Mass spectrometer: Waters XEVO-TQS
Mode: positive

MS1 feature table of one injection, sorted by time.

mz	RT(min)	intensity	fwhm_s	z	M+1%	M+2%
112.149	5.36	3.3e6	11	-	-	-
125.654	5.36	2.5e6	8	-	-	-
183.131	5.38	4.7e6	138	-	-	-
144.856	5.38	3.7e6	9	-	-	-
143.576	5.38	3.6e6	38	-	-	-
112.917	5.38	3.5e6	19	-	-	-
177.114	5.38	3.5e6	10	-	-	-
279.266	5.38	3.4e6	6	-	-	-
279.138	5.38	3.2e6	23	-	-	-
166.489	5.38	2.9e6	15	-	-	-
185.179	5.38	2.8e6	29	-	-	-
148.568	5.38	2.6e6	9	-	-	-
56.016	5.40	4.2e6	118	-	-	-
143.511	5.40	3.8e6	46	-	-	-
165.465	5.40	3.8e6	19	-	-	-
184.475	5.40	3.7e6	45	-	-	-
141.015	5.40	3.2e6	27	-	-	-
203.932	5.40	2.9e6	10	-	-	-
166.425	5.40	2.6e6	9	-	-	-
144.728	5.41	4.3e6	40	-	-	-
124.694	5.41	4.0e6	45	-	-	-
183.195	5.41	3.8e6	18	-	-	-
160.729	5.41	3.6e6	21	-	-	-
115.733	5.41	3.4e6	55	-	-	-
144.088	5.41	2.8e6	17	-	-	-
111.765	5.43	3.8e6	43	-	-	-
173.146	5.43	3.5e6	33	-	-	-
172.762	5.43	3.1e6	34	-	-	-
199.964	5.45	6.3e6	41	-	-	-
165.529	5.45	5.5e6	7	-	-	-
184.859	5.45	4.0e6	56	-	-	-
112.021	5.45	3.8e6	39	-	-	-
172.634	5.45	3.1e6	7	-	-	-
150.360	5.45	3.0e6	11	-	-	-
112.853	5.45	2.6e6	4	-	-	-
184.667	5.46	3.9e6	32	-	-	-
112.213	5.46	3.5e6	7	-	-	-
157.273	5.46	3.5e6	14	-	-	-
111.701	5.46	3.3e6	7	-	-	-
181.723	5.46	3.3e6	18	-	-	-
96.660	5.46	3.0e6	7	-	-	-
126.102	5.46	2.8e6	12	-	-	-
216.989	5.46	2.6e6	8	-	-	-
110.485	5.48	7.0e6	52	-	-	-
199.516	5.48	4.8e6	53	-	-	-
184.411	5.48	4.7e6	58	-	-	-
124.566	5.48	4.1e6	21	-	-	-
125.910	5.48	4.1e6	12	-	-	-
97.556	5.48	3.8e6	91	-	-	-
182.171	5.48	3.2e6	10	-	-	-
138.455	5.48	2.9e6	10	-	-	-
200.284	5.50	4.3e6	27	-	-	-
161.049	5.50	3.8e6	28	-	-	-
185.243	5.50	3.6e6	8	-	-	-
96.724	5.50	3.4e6	11	-	-	-
144.920	5.50	3.3e6	24	-	-	-
278.434	5.50	3.2e6	9	-	-	-
112.277	5.50	2.6e6	5	-	-	-
200.092	5.51	6.6e6	27	-	-	-
145.048	5.51	3.2e6	12	-	-	-
124.246	5.51	3.0e6	5	-	-	-
217.117	5.51	3.0e6	6	-	-	-
200.348	5.51	2.9e6	12	-	-	-
160.537	5.51	2.8e6	13	-	-	-
176.858	5.51	2.7e6	29	-	-	-
55.568	5.51	2.5e6	7	-	-	-
128.790	5.51	2.1e6	6	-	-	-
200.220	5.53	5.4e6	22	-	-	-
125.014	5.53	5.2e6	65	-	-	-
128.342	5.53	4.1e6	78	-	-	-
111.893	5.53	3.6e6	39	-	-	-
304.612	5.55	6.5e6	11	-	-	-
199.132	5.55	5.7e6	22	-	-	-
305.316	5.55	5.7e6	13	-	-	-
304.420	5.55	4.3e6	8	-	-	-
166.809	5.55	4.3e6	28	-	-	-
283.555	5.55	3.6e6	10	-	-	-
157.209	5.55	3.5e6	14	-	-	-
176.602	5.55	3.4e6	9	-	-	-
97.044	5.55	3.3e6	49	-	-	-
148.952	5.55	3.1e6	5	-	-	-
182.491	5.55	3.0e6	16	-	-	-
126.038	5.55	2.8e6	17	-	-	-
283.427	5.56	7.1e6	8	-	-	-
111.381	5.56	5.1e6	58	-	-	-
305.380	5.56	4.2e6	9	-	-	-
73.746	5.56	3.5e6	24	-	-	-
170.714	5.56	3.0e6	23	-	-	-
98.452	5.56	3.0e6	5	-	-	-
283.619	5.56	3.0e6	6	-	-	-
139.223	5.56	2.9e6	13	-	-	-
181.531	5.56	2.6e6	9	-	-	-
299.492	5.58	6.3e6	11	-	-	-
300.452	5.58	5.6e6	13	-	-	-
300.388	5.58	5.5e6	9	-	-	-
283.491	5.58	5.1e6	11	-	-	-
305.444	5.58	4.1e6	8	-	-	-
74.194	5.58	3.6e6	7	-	-	-
300.516	5.58	3.5e6	10	-	-	-
96.980	5.58	3.3e6	12	-	-	-
305.252	5.60	7.0e6	12	-	-	-
304.548	5.60	6.4e6	12	-	-	-
304.484	5.60	6.3e6	11	-	-	-
166.553	5.60	4.3e6	126	-	-	-
56.208	5.60	3.5e6	41	-	-	-
176.986	5.60	3.5e6	8	-	-	-
116.181	5.60	3.1e6	10	-	-	-
125.846	5.60	2.9e6	9	-	-	-
300.580	5.60	2.6e6	6	-	-	-
203.932	5.61	4.5e6	25	-	-	-
111.957	5.61	3.7e6	39	-	-	-
99.220	5.61	3.2e6	21	-	-	-
203.804	5.63	4.9e6	33	-	-	-
203.868	5.63	4.7e6	40	-	-	-
183.259	5.63	4.2e6	30	-	-	-
204.124	5.63	4.1e6	29	-	-	-
166.489	5.63	3.9e6	39	-	-	-
140.695	5.63	3.8e6	48	-	-	-
184.795	5.63	3.8e6	45	-	-	-
204.060	5.63	3.5e6	46	-	-	-
84.691	5.63	3.3e6	12	-	-	-
115.541	5.63	2.8e6	19	-	-	-
181.403	5.63	2.8e6	11	-	-	-
143.768	5.65	4.0e6	34	-	-	-
185.115	5.65	3.7e6	6	-	-	-
284.067	5.65	3.6e6	11	-	-	-
126.102	5.65	3.6e6	10	-	-	-
177.114	5.65	3.4e6	16	-	-	-
96.916	5.65	3.1e6	17	-	-	-
97.428	5.65	2.9e6	8	-	-	-
140.375	5.66	6.1e6	64	-	-	-
279.202	5.66	4.7e6	46	-	-	-
115.989	5.66	3.7e6	88	-	-	-
143.576	5.66	3.6e6	27	-	-	-
56.080	5.66	3.5e6	25	-	-	-
123.478	5.66	3.5e6	29	-	-	-
55.632	5.66	3.3e6	24	-	-	-
121.494	5.66	3.3e6	11	-	-	-
185.051	5.66	2.8e6	12	-	-	-
177.178	5.66	2.5e6	7	-	-	-
203.612	5.66	2.5e6	13	-	-	-
115.605	5.66	2.4e6	10	-	-	-
58.449	5.68	3.8e6	229	-	-	-
203.740	5.68	3.5e6	30	-	-	-
160.665	5.68	2.7e6	23	-	-	-
96.660	5.68	2.6e6	9	-	-	-
216.669	5.70	3.2e6	7	-	-	-
161.241	5.70	2.8e6	8	-	-	-
148.888	5.70	2.2e6	11	-	-	-
117.525	5.71	4.6e6	43	-	-	-
204.252	5.71	3.8e6	26	-	-	-
74.066	5.71	3.2e6	20	-	-	-
150.360	5.71	3.0e6	15	-	-	-
182.427	5.71	2.9e6	10	-	-	-
166.425	5.71	2.8e6	6	-	-	-
203.996	5.73	4.9e6	40	-	-	-
204.188	5.73	4.6e6	31	-	-	-
143.639	5.73	3.4e6	37	-	-	-
123.414	5.73	3.0e6	14	-	-	-
170.842	5.73	2.9e6	9	-	-	-
184.731	5.73	2.3e6	14	-	-	-
112.213	5.75	3.5e6	13	-	-	-
199.388	5.75	3.5e6	65	-	-	-
176.666	5.75	3.1e6	8	-	-	-
165.593	5.76	4.8e6	81	-	-	-
144.024	5.76	4.6e6	65	-	-	-
182.107	5.76	4.4e6	31	-	-	-
278.498	5.76	3.4e6	22	-	-	-
126.038	5.76	3.3e6	11	-	-	-
125.718	5.76	3.3e6	11	-	-	-
111.701	5.76	3.0e6	14	-	-	-
183.387	5.76	3.0e6	12	-	-	-
172.570	5.76	2.4e6	12	-	-	-
84.947	5.78	3.3e6	4	-	-	-
160.985	5.78	2.7e6	12	-	-	-
176.730	5.78	2.7e6	4	-	-	-
125.910	5.78	2.6e6	7	-	-	-
143.447	5.78	2.1e6	8	-	-	-
74.130	5.80	3.7e6	19	-	-	-
55.696	5.80	3.4e6	35	-	-	-
140.823	5.80	3.3e6	63	-	-	-
160.857	5.80	3.2e6	5	-	-	-
97.492	5.80	3.0e6	12	-	-	-
160.921	5.80	2.8e6	17	-	-	-
144.216	5.80	2.8e6	25	-	-	-
128.982	5.80	2.7e6	7	-	-	-
199.260	5.81	4.0e6	133	-	-	-
98.516	5.81	3.9e6	25	-	-	-
185.115	5.81	3.5e6	10	-	-	-
128.150	5.83	5.9e6	41	-	-	-
157.209	5.83	5.2e6	35	-	-	-
143.896	5.83	4.9e6	97	-	-	-
143.832	5.83	4.0e6	68	-	-	-
140.887	5.83	3.7e6	75	-	-	-
116.053	5.83	3.5e6	26	-	-	-
98.452	5.83	3.2e6	6	-	-	-
144.280	5.83	2.7e6	26	-	-	-
145.048	5.83	2.6e6	7	-	-	-
144.152	5.85	4.4e6	47	-	-	-
143.960	5.85	4.1e6	88	-	-	-
